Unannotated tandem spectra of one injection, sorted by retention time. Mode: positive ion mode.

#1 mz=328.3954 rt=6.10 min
strong (>30%): 99.950 109.106 114.960 171.095 190.998 269.204 277.997 285.275 289.158 303.297 310.309 311.315 326.212
medium (5-30%): 96.939 163.071 166.163 222.008 231.045

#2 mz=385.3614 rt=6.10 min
strong (>30%): 132.104 209.045 210.253 224.082 231.030 261.062 283.263 284.266 292.153 309.286 314.229 344.703 347.197 350.080 360.861 365.229 374.369 375.213

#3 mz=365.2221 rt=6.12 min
strong (>30%): 158.981 242.969 265.112 301.232 310.277 327.163 327.206 327.271 343.158 362.970 363.155 363.224
medium (5-30%): 354.667 365.225

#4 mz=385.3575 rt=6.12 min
strong (>30%): 107.972 120.969 132.101 209.123 222.990 226.142 245.064 255.069 271.028 286.996 303.169 312.338 315.006 342.958 366.275 373.204 373.711 383.196

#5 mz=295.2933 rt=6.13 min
strong (>30%): 131.001 141.072 160.132 170.118 221.122 247.049 249.055 257.245 259.127 275.228 293.204 293.244
medium (5-30%): 155.037 215.922 243.199 255.925 275.191 277.208

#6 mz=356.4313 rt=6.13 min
strong (>30%): 106.072 145.096 158.911 167.123 170.149 181.163 194.121 212.002 245.067 299.176 313.204 331.300 332.210 333.099 337.131 338.341 339.344 341.232

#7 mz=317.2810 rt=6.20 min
strong (>30%): 271.100 281.131 281.261 315.224
medium (5-30%): 140.913 259.162 295.940 315.189

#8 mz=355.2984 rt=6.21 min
strong (>30%): 107.071 187.032 275.256
medium (5-30%): 107.037 112.087 156.891 232.903 233.225 235.787 263.977 276.259 294.242 313.200 313.285 326.674 333.099 338.344 353.300

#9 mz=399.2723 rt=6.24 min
strong (>30%): 100.949 108.933 119.086 142.938 146.974 221.862 243.307 282.939 283.259 284.259 306.225 326.059 333.201 341.166 367.159 397.194 397.710 399.271

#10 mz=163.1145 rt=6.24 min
strong (>30%): 105.033 106.037 115.849 120.080 122.094 133.075 145.075 147.111 161.105
medium (5-30%): 146.109

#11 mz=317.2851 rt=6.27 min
strong (>30%): 184.077 276.182 288.164 315.105 315.220
medium (5-30%): 120.884 152.985 187.149 221.110 231.069 245.073 247.998 291.151

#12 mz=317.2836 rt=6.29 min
strong (>30%): 299.153 304.254 315.220
medium (5-30%): 143.090 149.063 161.991 168.102 205.029 223.058 259.009

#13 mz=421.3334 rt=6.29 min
strong (>30%): 109.104 123.077 199.033 221.055 234.960 321.152 331.216 341.224 341.266 342.258 351.183 361.674 365.132 377.854 399.970 403.240
medium (5-30%): 355.206 357.166

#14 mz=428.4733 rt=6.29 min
strong (>30%): 123.132 136.115 253.137 279.306 309.279 310.286
medium (5-30%): 102.089 161.098 161.991 206.916 267.154 267.206 291.161 309.157 364.130 366.172 384.247 426.262

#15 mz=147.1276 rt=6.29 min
strong (>30%): 103.956 104.053 105.060 109.953 116.104 120.113 123.966 124.110 126.972 129.115 130.970 131.062 131.836 132.069 133.960 144.980 144.995 145.070

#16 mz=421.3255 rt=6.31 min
strong (>30%): 341.266 342.269
medium (5-30%): 165.079 365.136
weak (<5%): 101.069 139.982 191.108 220.108 231.090 243.081 251.182 291.983 323.248 340.948 341.331 381.203 387.107 419.755

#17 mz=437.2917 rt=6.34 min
strong (>30%): 147.119 156.072 195.134 212.112 221.122 243.166 259.163 269.178 276.897 290.900 302.968 305.195 341.269 351.291 354.154 394.281 426.480 435.300

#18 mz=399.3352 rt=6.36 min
strong (>30%): 319.280
medium (5-30%): 151.095 151.125 203.885 206.093 247.203 274.812 283.224 283.261 297.301 315.851 321.209 329.258 357.152 361.331 379.364 390.218 397.190

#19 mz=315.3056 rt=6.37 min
strong (>30%): 106.074 226.897 233.003 253.189 257.216

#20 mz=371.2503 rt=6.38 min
strong (>30%): 195.051 196.105 268.248 283.170 283.237 283.259 299.893 300.921 310.298 322.305 329.200 334.142 351.138 352.157 360.110 369.170 369.236 369.361

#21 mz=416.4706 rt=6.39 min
strong (>30%): 109.104 136.918 199.109 223.005 249.152 297.279 335.142 359.145 359.883 369.152 373.089 394.202 396.326
medium (5-30%): 95.091 329.810 351.147 355.214 373.158

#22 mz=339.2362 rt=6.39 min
strong (>30%): 98.973 142.937 155.104 179.083 263.234 319.891 336.762
medium (5-30%): 107.087 241.100 337.120

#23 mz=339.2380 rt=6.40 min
strong (>30%): 128.125 142.936 177.080 190.100 212.210 222.162 228.232 245.061 279.273 297.888 301.069 301.135 323.889
medium (5-30%): 135.003 277.162

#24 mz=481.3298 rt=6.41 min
strong (>30%): 120.076 122.092 154.092 188.143 196.080 202.796 225.161 243.938 247.090 282.267 284.280 369.175 401.277 419.707 425.187 443.313 462.161 479.292

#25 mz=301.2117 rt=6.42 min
strong (>30%): 95.085 131.836 141.036 153.005 173.126 245.080 267.190 298.908
medium (5-30%): 301.214

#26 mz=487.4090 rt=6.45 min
strong (>30%): 407.334
medium (5-30%): 133.080 153.981 175.095 177.111 195.117 213.220 239.149 280.801 301.273 302.286 373.200 376.227 408.333 442.191 485.118 485.320 485.807

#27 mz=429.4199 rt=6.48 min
strong (>30%): 309.275 324.325 325.327 427.384
medium (5-30%): 91.005 128.978 152.145 171.103 226.950 238.223 301.137 323.320 326.331 349.742 369.236 371.162 385.133 419.487

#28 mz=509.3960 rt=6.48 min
strong (>30%): 429.316 430.319
medium (5-30%): 88.038 142.940 227.232 280.931 296.214 325.212 363.296 400.150 406.163 407.656 424.199 431.322 443.234 489.348 507.312 507.802

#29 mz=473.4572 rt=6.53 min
strong (>30%): 169.952 178.949 189.163 209.117 221.140 248.091 335.194 341.154 344.946 349.146 362.348 377.224 385.949 406.206 419.760 467.217 471.251 471.295

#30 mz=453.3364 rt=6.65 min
strong (>30%): 197.124 215.998 247.012 289.080 312.264 335.220 341.203 369.129 385.715 391.209 402.286 404.216 413.196 436.416 439.330 451.259 451.301 453.332

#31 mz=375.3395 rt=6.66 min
strong (>30%): 225.078 241.913 247.243 249.875 270.037 270.132 309.164 333.143 336.259 340.181 341.199 348.693 373.346
medium (5-30%): 219.250 233.900 275.125 373.227

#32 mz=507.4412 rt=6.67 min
strong (>30%): 98.985 142.061 156.154 161.025 203.181 229.150 254.144 255.231 260.173 281.171 321.216 401.233 428.043 444.315 468.289 475.308 499.257 505.328

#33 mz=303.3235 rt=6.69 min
strong (>30%): 109.097 123.161 129.071 133.075 149.015 167.003 174.138 193.196 203.088 211.206 240.149 241.053 242.065 265.152 267.164 275.198 301.056 301.125

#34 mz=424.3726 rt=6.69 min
strong (>30%): 147.119 197.031 213.084 245.058 257.264 267.232 314.999 322.659 339.144 341.942 345.243 402.103 406.849 413.793 421.825 422.267 422.294 422.369

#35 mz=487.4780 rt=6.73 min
strong (>30%): 168.043 177.112 225.024 236.962 273.260 283.264 318.011 351.142 372.908 380.935 395.225 407.258 471.351 481.247 485.083 485.212 485.341 485.390

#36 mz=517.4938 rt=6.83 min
strong (>30%): 102.065 125.096 188.102 188.135 221.223 225.116 260.966 283.262 339.950 385.191 415.352 417.240 451.795 452.798 455.278 494.250 503.301 515.352

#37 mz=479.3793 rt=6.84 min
strong (>30%): 399.309 400.314
medium (5-30%): 130.001 189.042 280.131 315.175 318.021 358.179 373.261 379.209 399.211 401.316 407.250 415.182 465.275 475.334 477.036 477.377

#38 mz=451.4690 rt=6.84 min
strong (>30%): 133.082 155.094 251.220 260.975 269.031 280.708 282.273 285.223 314.017 315.005 321.712 371.207 383.184 384.180 385.172 427.195 435.285 449.755

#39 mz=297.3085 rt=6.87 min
strong (>30%): 137.129 157.123 157.944 160.909 172.104 173.076 175.142 183.005 199.062 207.171 215.928 225.176 237.219 256.964 257.251 261.233 263.239 271.166

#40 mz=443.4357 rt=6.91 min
strong (>30%): 121.066 125.023 147.080 164.921 212.176 259.150 298.273 334.066 362.235 364.195 383.277 386.184 401.022 417.651 426.394 428.344 435.764 441.252

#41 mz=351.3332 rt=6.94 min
strong (>30%): 152.105 170.201 197.898 217.196 238.253 272.117 272.177 274.008 298.197 306.769 307.124 312.032 313.285 321.683 331.295 349.143 349.181 349.232

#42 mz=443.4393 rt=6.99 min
strong (>30%): 113.056 121.063 129.986 198.108 211.148 236.987 245.226 251.251 255.235 303.148 311.291 325.345 339.738 375.121 394.218 395.159 431.033 441.257

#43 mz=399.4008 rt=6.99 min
strong (>30%): 150.883 172.985 173.084 261.194 262.921 270.979 294.126 300.286 309.931 311.293 312.919 313.302 331.989 339.259 363.258 372.947 397.385 397.877

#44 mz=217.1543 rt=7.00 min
strong (>30%): 127.147 129.096 187.972 198.072 214.792

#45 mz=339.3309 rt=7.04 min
strong (>30%): 131.008 131.944 135.006 177.881 217.035 235.116 245.008 281.175 294.116 324.183 337.090 337.318

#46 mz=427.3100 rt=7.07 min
strong (>30%): 142.939 223.778 226.944 227.037 259.079 260.019 283.080 288.928 311.298 320.778 324.320 388.024 391.166 393.341 419.666 424.773 425.226 425.351

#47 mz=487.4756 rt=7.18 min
strong (>30%): 179.165 183.137 196.091 204.881 239.145 295.205 303.145 308.958 310.768 345.279 375.017 378.210 422.798 437.368 460.546 482.270 485.269 485.335

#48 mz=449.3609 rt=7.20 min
strong (>30%): 369.297
medium (5-30%): 128.951 254.136 255.266 293.164 309.203 315.006 330.103 370.301 370.358 371.298 375.691 381.697 402.913 447.113 447.273 447.315 447.766

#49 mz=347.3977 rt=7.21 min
strong (>30%): 133.087 134.092 151.096 158.964 191.141 219.100 263.153 287.179 345.183
medium (5-30%): 159.044 308.084 329.153

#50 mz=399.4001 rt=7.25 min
strong (>30%): 91.066 113.885 183.115 227.232 243.118 271.045 302.937 324.745 357.174 358.149 371.368 381.339 397.321
medium (5-30%): 232.011 372.063 386.078

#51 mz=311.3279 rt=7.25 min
strong (>30%): 81.006 107.050 109.101 118.078 135.049 151.145 154.028 167.175 177.163 204.007 223.844 243.891 277.172 309.132 309.227 309.272

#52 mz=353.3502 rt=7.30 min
strong (>30%): 338.342
medium (5-30%): 99.061 141.164 203.877 243.972 249.897 282.990 296.304 303.296 306.246 307.191 313.289 321.307 331.312 335.235 341.754 351.198 351.243

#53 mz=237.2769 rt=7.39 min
strong (>30%): 109.093 135.114 146.061 149.136 149.944 151.062 167.144 168.957 199.064 219.210 220.212 235.207
medium (5-30%): 131.004 235.128 235.161

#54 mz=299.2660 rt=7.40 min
strong (>30%): 111.120 129.093 135.124 149.138 158.976 163.140 164.148 213.188 220.215 223.163 256.250 257.238 281.181 288.867

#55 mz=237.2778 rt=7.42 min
strong (>30%): 126.039 131.136 139.110 217.046 219.206

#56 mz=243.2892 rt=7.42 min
strong (>30%): 103.073 156.881 187.168 196.091 198.111 199.132 202.892 202.957 223.210 241.137 241.170 241.212

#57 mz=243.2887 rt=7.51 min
strong (>30%): 78.073 89.059 135.112 137.134 145.127 166.982 178.083 188.171 203.993 205.191 211.915 223.210 241.211
medium (5-30%): 170.090

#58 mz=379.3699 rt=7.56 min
strong (>30%): 75.096 142.988 164.927 264.919 265.259 280.952 289.020 325.191 342.200 369.799 377.140
medium (5-30%): 215.154 352.369

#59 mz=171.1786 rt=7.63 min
strong (>30%): 116.974

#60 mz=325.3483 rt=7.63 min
strong (>30%): 115.980 135.003 152.978 183.026 183.215 219.203 249.859 276.904 281.245 284.857 285.271 305.150
medium (5-30%): 149.136 286.848

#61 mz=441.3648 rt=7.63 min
strong (>30%): 134.999 148.983 199.893 230.761 323.223 325.341 342.229 363.766 376.984 394.925 395.226 397.289 399.863 403.828 421.335 423.306 437.306 439.305

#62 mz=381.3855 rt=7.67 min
strong (>30%): 153.872 234.095 249.027 266.933 295.209 313.215 314.219 335.220 339.925 341.419 343.131 359.329
medium (5-30%): 336.982 356.156

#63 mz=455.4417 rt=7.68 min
strong (>30%): 179.965 255.085 324.004 382.272 389.260 413.247 414.178 415.247 435.282 437.327 437.368 438.363 439.393 445.239 453.231
medium (5-30%): 412.758 451.741

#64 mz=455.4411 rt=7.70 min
strong (>30%): 157.123 267.103 287.962 293.243 319.130 329.149 340.967 345.243 361.315 370.660 371.158 384.954 452.287 452.799 453.210
medium (5-30%): 135.824 453.395

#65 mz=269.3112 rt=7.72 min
strong (>30%): 100.971 132.986 135.925 139.112 167.144 172.143 209.115 230.997 233.223 234.226 235.128 249.146 251.239 254.256 257.088 267.151 267.182

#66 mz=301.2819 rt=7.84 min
strong (>30%): 118.094 131.111 145.058 190.122 216.197 229.048 231.079 257.107 257.244 258.251 259.252 299.184
medium (5-30%): 135.112 162.904 239.133 255.976 259.990 261.079

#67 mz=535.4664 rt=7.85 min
strong (>30%): 141.029 177.104 178.112 194.776 262.070 269.191 273.034 274.792 282.953 305.161 350.140 362.341 431.091 530.313 532.371 532.850 533.341 533.829

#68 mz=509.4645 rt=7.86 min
strong (>30%): 104.081 162.097 191.012 206.868 339.285 353.248 384.158 443.155 449.321 449.785 451.386 469.815 481.300 494.366 495.419 502.307 507.338 507.843

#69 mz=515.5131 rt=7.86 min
strong (>30%): 167.103 182.158 186.934 205.117 227.127 239.235 257.250 327.253 340.398 369.814 394.926 453.337 474.030 489.824 495.410 511.387 513.356 513.603

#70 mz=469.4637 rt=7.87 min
strong (>30%): 199.177 222.020 268.963 270.980 291.097 309.269 314.999 333.942 335.213 375.318 386.681 387.249 401.927 402.283 411.247 413.352 466.354 467.317

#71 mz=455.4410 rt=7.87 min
strong (>30%): 129.050 181.120 184.018 198.977 356.870 365.317 387.300 408.914 453.298
medium (5-30%): 325.194

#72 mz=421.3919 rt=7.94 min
strong (>30%): 216.950 263.996 281.883 329.250 353.966 354.015 382.833 385.993 388.322 419.300

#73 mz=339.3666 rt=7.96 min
strong (>30%): 103.073 117.138 130.867 165.162 167.111 200.885 285.280 337.120

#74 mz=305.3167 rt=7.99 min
strong (>30%): 149.095 207.131 285.176 289.136 303.107

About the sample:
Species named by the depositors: Homo sapiens
MS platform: maXis
Dataset: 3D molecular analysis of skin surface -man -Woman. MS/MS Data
